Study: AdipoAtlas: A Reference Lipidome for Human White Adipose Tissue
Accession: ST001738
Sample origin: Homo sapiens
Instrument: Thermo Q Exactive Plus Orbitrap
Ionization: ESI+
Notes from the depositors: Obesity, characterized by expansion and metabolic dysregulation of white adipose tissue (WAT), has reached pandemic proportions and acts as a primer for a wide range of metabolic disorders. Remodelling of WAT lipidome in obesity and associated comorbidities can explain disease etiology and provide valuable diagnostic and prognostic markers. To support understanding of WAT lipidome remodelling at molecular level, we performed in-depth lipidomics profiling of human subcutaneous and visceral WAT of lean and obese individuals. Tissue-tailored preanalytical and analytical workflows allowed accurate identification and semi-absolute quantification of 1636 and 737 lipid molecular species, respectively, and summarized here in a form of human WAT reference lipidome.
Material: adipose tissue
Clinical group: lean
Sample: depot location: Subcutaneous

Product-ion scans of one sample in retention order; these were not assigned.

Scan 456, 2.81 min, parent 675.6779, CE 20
518.5869=12,
314.2896=12,
233.1749=30,
182.0184=13,
175.1334=40,
133.0865=15,
117.0913=71,
115.0752=16,
72.0911=12,
59.0500=100,
57.0344=12

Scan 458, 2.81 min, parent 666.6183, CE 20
602.3293=6,
497.6512=6,
318.8471=6,
283.2630=18,
233.1748=12,
177.1125=8,
175.1328=37,
117.0913=56,
115.0756=18,
89.0605=9,
87.0447=7,
60.0536=8,
59.0500=100,
57.0344=7

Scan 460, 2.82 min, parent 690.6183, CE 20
378.2650=37,
177.1124=11,
175.1328=18,
171.1381=10,
133.0859=16,
117.0915=34,
115.0753=10,
89.0605=10,
71.0660=100,
71.0611=20,
59.0499=45

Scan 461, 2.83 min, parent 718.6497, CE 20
661.5499=61,
432.1139=53,
316.3553=54,
245.2632=54,
245.1738=50,
226.8492=48,
184.0737=100,
89.0604=78

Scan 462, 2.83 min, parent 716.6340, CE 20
681.5745=32,
581.5460=9,
443.3443=15,
442.3414=25,
415.3128=19,
414.3087=20,
413.3097=13,
385.8118=23,
346.8653=8,
234.1785=7,
233.1749=25,
182.1238=8,
177.1115=18,
175.1328=30,
168.1070=10,
146.0941=9,
133.0861=31,
124.0806=12,
117.0914=56,
115.0756=15,
101.0967=12,
101.0602=78,
99.0811=9,
89.0603=26,
87.0445=10,
59.0501=100,
57.0344=17,
56.9054=7

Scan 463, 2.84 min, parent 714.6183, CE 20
679.5679=87,
611.1318=2,
579.5352=29,
466.9636=2,
441.3385=100,
440.3417=3,
413.3635=3,
413.3070=96,
412.3102=4,
385.7495=2,
385.3110=3,
383.0057=2,
357.2798=3,
341.3044=21,
313.2725=18,
283.2620=11,
267.2664=3,
239.2375=5,
233.1729=2,
204.0680=2,
204.0505=2,
175.0765=3,
157.0666=13,
133.0858=3,
117.0911=6,
109.1016=2,
101.0601=3,
101.0412=2,
95.0859=3,
89.0601=2,
85.1019=2,
81.0704=2,
59.0500=7,
57.0707=2,
57.0342=2

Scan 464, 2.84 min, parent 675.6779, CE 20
603.1032=13,
408.1258=11,
347.2291=11,
308.0341=10,
233.1765=11,
215.7763=10,
190.1205=17,
175.1325=34,
117.0911=85,
115.0761=12,
99.0806=13,
89.0604=14,
59.0500=100,
57.0343=13,
52.9558=8

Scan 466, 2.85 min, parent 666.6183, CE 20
558.8805=6,
471.6902=8,
283.2623=10,
255.2355=7,
234.1799=7,
233.1751=19,
175.1328=29,
168.1062=7,
153.1894=6,
133.0861=13,
119.0610=6,
117.0913=62,
115.0754=15,
101.0965=10,
97.0653=6,
89.0605=11,
87.0446=9,
59.0756=6,
59.0500=100

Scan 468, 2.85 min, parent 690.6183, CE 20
378.2664=89,
175.1326=28,
117.0916=48,
59.0500=100

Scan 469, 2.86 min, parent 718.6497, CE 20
707.8704=7,
705.9448=7,
674.5182=8,
668.0466=7,
379.0366=7,
221.1307=6,
184.0734=18,
133.0852=8,
101.0603=7,
89.0604=7,
73.0291=7,
71.0678=22,
71.0637=100

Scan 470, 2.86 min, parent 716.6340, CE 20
681.5714=41,
581.5399=11,
443.3440=31,
442.3410=23,
415.3133=27,
414.3110=35,
413.3084=22,
385.8122=19,
357.1568=9,
322.8260=9,
233.1750=22,
196.2176=9,
184.9906=7,
177.1127=16,
175.1331=35,
173.1180=10,
168.1070=8,
159.1021=8,
146.0935=16,
133.0857=29,
131.0883=12,
124.0806=9,
117.0913=73,
115.0758=15,
101.0602=82,
89.0602=26,
87.0446=18,
59.0500=100,
57.0344=19

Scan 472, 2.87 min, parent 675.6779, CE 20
306.6685=8,
291.2164=12,
263.1344=8,
233.1746=13,
219.9609=10,
204.1356=9,
194.1495=10,
184.0737=8,
175.1330=38,
175.1159=7,
144.0232=7,
118.0950=11,
117.0912=66,
115.0755=15,
99.0810=10,
89.0603=10,
59.0500=100,
57.0342=13

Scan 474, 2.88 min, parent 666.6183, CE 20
356.7840=6,
294.1717=5,
233.8638=7,
233.1742=21,
227.1988=6,
175.1326=25,
153.1017=6,
146.0938=8,
133.0858=10,
118.0944=9,
117.0912=59,
115.0755=13,
101.0965=9,
99.0805=6,
80.9482=7,
60.0533=6,
59.0500=100,
57.0344=12

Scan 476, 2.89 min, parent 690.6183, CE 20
452.3032=37,
378.2652=100,
233.1750=27,
117.0911=50,
59.0500=67

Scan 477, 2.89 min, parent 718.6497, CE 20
710.7124=49,
501.5074=39,
452.0033=41,
378.2680=52,
311.2955=37,
269.0311=47,
244.8899=47,
184.0738=100,
71.0694=32,
59.0500=36,
56.9181=34

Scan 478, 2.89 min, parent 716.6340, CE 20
681.5726=57,
581.5356=17,
443.3457=33,
442.3413=27,
441.3394=18,
415.3128=22,
414.3107=43,
413.3068=16,
397.2240=8,
385.8120=14,
329.0015=8,
314.2783=9,
233.1742=23,
191.1308=8,
177.1122=17,
175.1330=38,
173.1184=8,
168.1071=9,
146.0942=7,
133.0861=34,
131.0886=14,
117.0913=70,
115.0757=17,
102.0685=11,
101.0602=79,
89.0604=22,
87.0451=9,
85.8803=8,
81.0711=7,
73.0293=19,
71.0675=40,
71.0631=92,
68.0415=7,
59.0500=100,
57.0344=17

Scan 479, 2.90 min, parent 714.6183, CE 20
679.5678=78,
580.5400=3,
579.5343=28,
441.3385=98,
440.3409=4,
423.3255=2,
413.3070=100,
412.3100=5,
357.2825=1,
342.3089=1,
341.3056=17,
313.2733=18,
267.2677=3,
239.2374=4,
227.2002=2,
175.1332=2,
175.0775=3,
157.1223=1,
157.0666=11,
123.1171=1,
121.1022=1,
117.0913=3,
111.1171=1,
109.1019=1,
101.0598=1,
97.1013=2,
95.0862=2,
85.1019=1,
83.0863=2,
81.0704=2,
71.0865=1,
59.0500=5,
57.0709=1,
57.0344=1

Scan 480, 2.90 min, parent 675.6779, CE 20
636.1422=8,
621.6775=8,
615.9291=8,
561.2831=8,
334.7914=7,
331.8029=9,
233.1747=21,
211.1014=11,
190.1201=12,
175.1326=36,
168.1075=14,
118.0947=13,
117.0912=80,
102.0678=11,
89.0604=9,
74.9797=7,
59.0501=100,
57.0344=8

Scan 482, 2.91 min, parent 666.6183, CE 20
529.1869=6,
260.2881=6,
233.1747=17,
177.1118=6,
176.1371=8,
175.1327=37,
146.0938=7,
118.0955=7,
117.0912=65,
115.0756=14,
89.0605=13,
87.0443=6,
59.0500=100,
57.0344=14

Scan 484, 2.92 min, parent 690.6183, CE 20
378.2667=66,
233.1745=22,
175.1330=22,
133.0861=20,
117.0915=64,
115.0758=30,
87.0447=28,
59.0501=100

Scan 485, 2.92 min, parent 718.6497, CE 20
533.2333=28,
406.3000=27,
378.2685=29,
284.2353=25,
216.1276=29,
184.0734=100,
133.0865=32,
89.0603=24,
59.0499=44

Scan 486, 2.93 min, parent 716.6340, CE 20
681.5782=39,
581.5365=15,
443.3434=30,
442.3416=41,
441.3380=17,
415.3133=29,
414.3099=31,
413.3072=11,
385.8096=14,
291.2190=12,
265.7033=7,
233.1746=31,
205.0182=8,
199.1246=12,
177.1121=29,
175.1327=25,
168.1075=10,
160.1093=12,
154.8464=8,
153.1017=9,
146.0938=17,
133.0859=27,
131.0890=14,
118.0951=7,
117.0914=78,
115.0756=22,
109.0757=8,
108.0865=9,
101.0967=11,
101.0602=58,
89.0603=22,
87.0448=13,
84.9630=9,
72.0273=8,
59.0500=100,
57.0343=18

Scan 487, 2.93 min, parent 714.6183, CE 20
708.8580=1,
679.5676=81,
640.3295=1,
580.5371=2,
579.5350=26,
441.3384=100,
440.3392=5,
413.3071=99,
412.3104=4,
385.3112=3,
357.2801=2,
341.3051=21,
313.2733=21,
267.2685=2,
255.2295=1,
239.2369=3,
237.2203=2,
227.2006=2,
190.0401=1,
177.1138=1,
175.1330=2,
160.1420=1,
157.0667=11,
117.0911=5,
115.0759=2,
109.1016=2,
108.8766=1,
101.0601=2,
95.0863=2,
83.0865=2,
71.0679=3,
71.0640=21,
59.0501=7

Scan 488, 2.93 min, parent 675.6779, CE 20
668.8575=9,
356.2789=6,
291.2162=7,
233.1732=14,
190.1206=9,
177.1127=9,
176.1368=8,
175.1334=27,
175.1196=8,
168.1068=11,
153.1015=7,
133.0857=13,
124.0810=8,
118.0946=9,
117.0912=65,
109.0760=6,
101.0966=8,
101.0599=7,
89.0603=9,
87.0447=11,
80.0550=8,
60.0535=7,
59.0500=100,
57.0345=9,
52.9130=6

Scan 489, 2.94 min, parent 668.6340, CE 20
650.5410=47,
412.3112=100,
409.3342=30,
369.2995=31,
227.1982=28,
199.1323=47,
175.1336=29,
172.2210=21,
153.1019=24,
124.0802=22,
117.0917=44,
89.0603=23,
59.0501=97,
58.8934=23

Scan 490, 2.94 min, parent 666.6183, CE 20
549.3210=5,
371.0349=6,
359.0267=7,
233.1744=20,
175.1332=28,
139.9376=4,
124.0806=7,
123.9890=5,
118.0947=9,
117.0913=62,
115.0755=12,
103.0597=5,
92.9209=5,
59.0500=100,
57.0344=9

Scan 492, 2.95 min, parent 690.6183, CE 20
637.4188=16,
416.1293=16,
378.2658=27,
258.3129=14,
233.1757=32,
190.1196=23,
184.0738=17,
175.1329=49,
171.1376=28,
168.1081=18,
147.8348=15,
146.0939=26,
133.0861=36,
133.0315=17,
124.0808=21,
117.0911=62,
115.0757=28,
113.9452=15,
109.0758=21,
102.0679=19,
99.0812=16,
89.0603=18,
87.0446=36,
73.0292=19,
59.0500=100,
57.0344=27

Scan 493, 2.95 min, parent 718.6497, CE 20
206.9433=39,
184.0732=100,
117.0911=58,
89.0606=48,
80.1004=38,
79.0284=38,
73.0290=45,
59.9959=41,
59.0501=44

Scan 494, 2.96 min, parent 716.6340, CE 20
681.5764=22,
581.5405=8,
581.1356=8,
443.3465=13,
442.3412=10,
436.1522=7,
435.1189=8,
414.3115=14,
413.3070=11,
385.8118=18,
291.2168=9,
238.1716=7,
233.1752=23,
204.0819=6,
199.1252=9,
177.1127=14,
175.1328=43,
157.1214=9,
146.0939=9,
133.0862=22,
132.1752=7,
131.0886=18,
124.0807=8,
117.0913=73,
115.0755=14,
109.0759=12,
101.0964=9,
101.0601=67,
99.0810=10,
89.0603=20,
88.9756=6,
87.0629=8,
87.0448=16,
80.0550=9,
59.0500=100,
57.0345=15

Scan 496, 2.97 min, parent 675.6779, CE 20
422.4985=6,
387.2010=6,
355.3239=6,
291.2159=9,
291.1127=6,
233.1747=12,
212.1339=6,
200.8030=9,
190.1198=8,
187.1310=6,
176.1366=6,
175.1328=26,
146.0936=13,
133.0862=10,
118.0941=8,
117.0914=64,
115.0753=14,
102.0679=7,
87.0445=9,
71.0679=14,
71.0642=100,
59.0501=82,
59.0131=5,
57.0344=14

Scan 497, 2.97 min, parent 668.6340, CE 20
575.3717=25,
523.8110=25,
435.2359=21,
369.3031=35,
329.7723=22,
233.1760=30,
215.1276=34,
213.8732=20,
199.1324=70,
175.1335=26,
126.0998=20,
122.8547=22,
117.0911=70,
115.0752=22,
95.9739=23,
90.9869=18,
89.0604=31,
81.0815=22,
73.0294=26,
59.0500=100

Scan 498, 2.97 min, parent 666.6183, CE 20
444.8573=6,
280.0496=5,
233.1749=24,
175.1327=41,
172.0615=6,
160.1097=7,
152.1839=7,
133.0863=13,
131.0884=6,
124.0807=12,
118.0942=8,
117.0913=82,
115.0760=12,
108.0869=6,
87.0448=7,
73.0293=7,
60.0893=5,
59.0500=100,
57.0345=10

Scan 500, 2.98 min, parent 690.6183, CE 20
309.2274=12,
233.1763=24,
177.1120=18,
175.1332=28,
171.1379=21,
154.1109=8,
153.1018=10,
133.0858=13,
124.0812=13,
117.0915=53,
115.0753=13,
99.1291=8,
99.0811=10,
87.0448=31,
73.0291=14,
63.0578=8,
59.0500=100,
57.0345=18

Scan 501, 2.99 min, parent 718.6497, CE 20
637.5470=35,
399.0503=29,
373.7018=32,
364.4020=38,
227.1998=31,
185.2301=27,
184.0730=100,
117.0909=36,
109.8620=28,
105.0468=33,
89.0601=31,
59.0501=64

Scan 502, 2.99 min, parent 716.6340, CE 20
694.4103=7,
442.3419=10,
385.8146=6,
233.1749=22,
199.1255=9,
194.7674=6,
190.1201=18,
177.1114=15,
175.1325=36,
175.1187=7,
153.1028=7,
146.0937=8,
133.0861=28,
131.0886=15,
126.9107=8,
124.0809=9,
117.0913=80,
115.0757=16,
109.0758=9,
101.0966=11,
101.0602=56,
99.0814=7,
89.0604=24,
87.0447=19,
73.0293=13,
60.9103=7,
59.0501=100,
57.0345=12,
50.9185=6

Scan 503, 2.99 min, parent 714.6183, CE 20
679.5677=69,
661.4814=10,
579.5346=33,
441.3383=98,
440.3379=9,
413.3072=100,
412.3086=8,
341.3051=17,
313.2730=20,
233.1738=8,
227.2004=12,
204.0634=7,
199.1886=8,
175.1326=15,
158.7994=7,
157.0660=12,
117.0913=31,
115.0752=8,
101.0604=14,
73.0294=9,
59.0501=42

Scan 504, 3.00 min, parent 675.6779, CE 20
524.6516=8,
376.9223=7,
233.1746=29,
212.1329=11,
197.2300=7,
190.1197=11,
184.9963=7,
175.1324=40,
175.1191=7,
146.0936=10,
133.0857=11,
129.8389=8,
118.0945=7,
117.0915=62,
115.0757=12,
108.0864=8,
59.0500=100,
57.0344=10

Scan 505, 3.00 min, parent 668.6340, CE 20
432.2485=6,
356.7270=6,
334.4035=6,
215.1278=9,
199.1348=7,
155.9927=5,
133.0859=8,
117.0914=17,
87.0442=6,
71.0649=100,
59.0501=21

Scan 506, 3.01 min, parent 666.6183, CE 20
623.9901=7,
547.5399=5,
407.3048=5,
359.0290=10,
341.1551=5,
233.1758=16,
210.1899=6,
204.0617=6,
184.0739=6,
183.9284=5,
177.1121=8,
175.1325=29,
168.1071=12,
153.1016=5,
146.0939=7,
133.0860=10,
131.0885=9,
117.0912=58,
115.0758=12,
101.0968=6,
93.9251=5,
89.0605=12,
87.0448=7,
73.0296=7,
59.0500=100,
57.0345=8

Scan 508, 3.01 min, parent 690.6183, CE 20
277.1920=12,
233.1736=26,
190.8223=12,
177.1118=12,
175.1333=35,
174.8615=12,
168.1069=15,
133.0862=23,
117.0910=53,
115.0754=21,
101.0967=12,
89.0605=21,
87.0448=37,
68.9614=10,
59.0501=100,
57.0347=11
